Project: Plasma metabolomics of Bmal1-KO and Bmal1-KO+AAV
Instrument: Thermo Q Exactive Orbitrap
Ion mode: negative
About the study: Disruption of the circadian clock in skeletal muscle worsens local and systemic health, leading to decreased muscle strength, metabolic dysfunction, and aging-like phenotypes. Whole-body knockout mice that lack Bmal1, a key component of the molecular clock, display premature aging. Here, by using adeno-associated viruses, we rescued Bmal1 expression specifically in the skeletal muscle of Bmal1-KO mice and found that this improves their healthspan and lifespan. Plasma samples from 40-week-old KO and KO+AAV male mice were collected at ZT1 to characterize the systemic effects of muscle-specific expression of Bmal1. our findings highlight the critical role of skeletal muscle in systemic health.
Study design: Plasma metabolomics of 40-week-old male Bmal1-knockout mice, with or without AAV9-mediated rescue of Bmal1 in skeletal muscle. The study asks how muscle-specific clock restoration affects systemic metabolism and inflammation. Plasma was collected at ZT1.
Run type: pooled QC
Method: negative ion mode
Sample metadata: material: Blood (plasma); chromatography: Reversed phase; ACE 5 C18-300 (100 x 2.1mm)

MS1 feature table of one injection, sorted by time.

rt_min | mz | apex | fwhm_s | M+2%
0.72 | 380.077 | 1.1e5 | 1 | -
0.72 | 381.159 | 1.0e5 | 1 | -
0.72 | 274.063 | 1.0e5 | 2 | -
0.72 | 380.999 | 8.1e4 | 1 | -
0.72 | 282.079 | 7.0e4 | 1 | -
0.72 | 278.081 | 7.0e4 | 1 | -
0.72 | 294.956 | 7.0e4 | 1 | -
0.72 | 271.104 | 6.3e4 | 1 | -
0.72 | 344.037 | 6.3e4 | 1 | -
0.72 | 230.066 | 6.1e4 | 1 | -
0.72 | 396.050 | 6.0e4 | 1 | -
0.72 | 433.012 | 5.9e4 | 1 | -
0.72 | 413.106 | 5.5e4 | 1 | -
0.72 | 311.089 | 5.4e4 | 1 | -
0.72 | 330.996 | 5.1e4 | 1 | -
0.72 | 183.990 | 4.9e4 | 3 | -
0.72 | 415.058 | 4.8e4 | 1 | -
0.72 | 330.094 | 4.7e4 | 1 | -
0.72 | 432.091 | 4.6e4 | 1 | -
0.72 | 197.112 | 4.4e4 | 1 | -
0.72 | 90.027 | 4.4e4 | 3 | -
0.72 | 348.052 | 4.3e4 | 1 | -
0.72 | 193.051 | 4.1e4 | 1 | -
0.72 | 84.990 | 4.1e4 | 5 | -
0.72 | 465.120 | 4.1e4 | 1 | -
0.72 | 171.020 | 4.0e4 | 2 | -
0.72 | 127.022 | 3.9e4 | 1 | -
0.72 | 327.062 | 3.7e4 | 1 | -
0.72 | 299.034 | 3.6e4 | 1 | -
0.72 | 318.936 | 3.6e4 | 2 | -
0.72 | 379.076 | 3.3e4 | 1 | -
0.72 | 178.957 | 3.3e4 | 2 | -
0.72 | 88.003 | 2.9e4 | 2 | -
0.72 | 281.926 | 2.8e4 | 1 | -
0.72 | 246.039 | 2.2e4 | 1 | -
0.72 | 222.049 | 1.7e5 | 2 | -
0.72 | 224.036 | 1.7e5 | 1 | -
0.72 | 160.070 | 1.7e5 | 2 | -
0.72 | 141.038 | 1.7e5 | 1 | -
0.72 | 293.105 | 1.6e5 | 1 | -
0.72 | 226.969 | 1.3e5 | 1 | -
0.72 | 114.002 | 1.2e5 | 1 | -
0.72 | 306.937 | 1.2e5 | 1 | -
0.72 | 155.048 | 1.2e5 | 1 | -
0.72 | 126.038 | 9.3e4 | 1 | -
0.72 | 280.048 | 9.0e4 | 1 | -
0.72 | 230.956 | 8.3e4 | 1 | -
0.72 | 158.978 | 8.2e4 | 2 | -
0.72 | 244.023 | 8.1e4 | 2 | -
0.72 | 219.090 | 7.8e4 | 1 | -
0.72 | 296.022 | 7.7e4 | 1 | -
0.72 | 239.903 | 6.8e4 | 1 | -
0.72 | 207.061 | 6.5e4 | 1 | -
0.72 | 292.024 | 6.2e4 | 1 | -
0.72 | 328.985 | 5.9e4 | 1 | -
0.72 | 179.936 | 5.6e4 | 1 | -
0.72 | 210.950 | 5.5e4 | 1 | -
0.72 | 224.117 | 5.3e4 | 1 | -
0.72 | 296.037 | 5.2e4 | 1 | -
0.72 | 150.963 | 4.9e4 | 2 | -
0.72 | 276.131 | 4.8e4 | 1 | -
0.72 | 361.093 | 4.6e4 | 1 | -
0.72 | 139.022 | 4.5e4 | 1 | -
0.72 | 328.144 | 4.4e4 | 1 | -
0.72 | 275.047 | 4.2e4 | 2 | -
0.72 | 85.011 | 3.6e4 | 1 | -
0.72 | 382.108 | 2.8e4 | 1 | -
0.72 | 131.035 | 2.6e4 | 1 | -
0.72 | 127.040 | 2.0e4 | 2 | -
0.72 | 243.024 | 1.6e5 | 1 | -
0.72 | 274.972 | 1.6e5 | 1 | -
0.72 | 140.986 | 1.4e5 | 1 | -
0.72 | 222.957 | 1.4e5 | 1 | -
0.72 | 146.938 | 1.3e5 | 2 | -
0.72 | 244.008 | 1.1e5 | 1 | -
0.72 | 140.994 | 1.0e5 | 1 | -
0.72 | 193.007 | 1.0e5 | 1 | -
0.72 | 131.082 | 9.4e4 | 2 | -
0.72 | 206.025 | 9.2e4 | 1 | -
0.72 | 184.044 | 8.2e4 | 1 | -
0.72 | 175.019 | 7.3e4 | 1 | -
0.72 | 226.067 | 6.8e4 | 2 | -
0.72 | 378.999 | 6.3e4 | 1 | -
0.72 | 295.038 | 5.8e4 | 1 | -
0.72 | 148.983 | 5.7e4 | 1 | -
0.72 | 370.868 | 5.4e4 | 2 | -
0.72 | 363.025 | 5.0e4 | 1 | -
0.72 | 137.024 | 3.9e4 | 4 | -
0.72 | 197.940 | 2.4e4 | 1 | -
0.72 | 177.040 | 2.3e4 | 1 | -
0.73 | 156.967 | 1.7e5 | 1 | -
0.73 | 85.982 | 1.4e5 | 1 | -
0.73 | 180.899 | 1.1e5 | 1 | -
0.73 | 217.086 | 1.0e5 | 1 | -
0.73 | 144.942 | 1.0e5 | 1 | -
0.73 | 180.981 | 8.0e4 | 1 | -
0.73 | 197.902 | 7.5e4 | 1 | -
0.73 | 212.060 | 6.9e4 | 1 | -
0.73 | 198.044 | 6.6e4 | 1 | -
0.73 | 198.034 | 6.6e4 | 1 | -
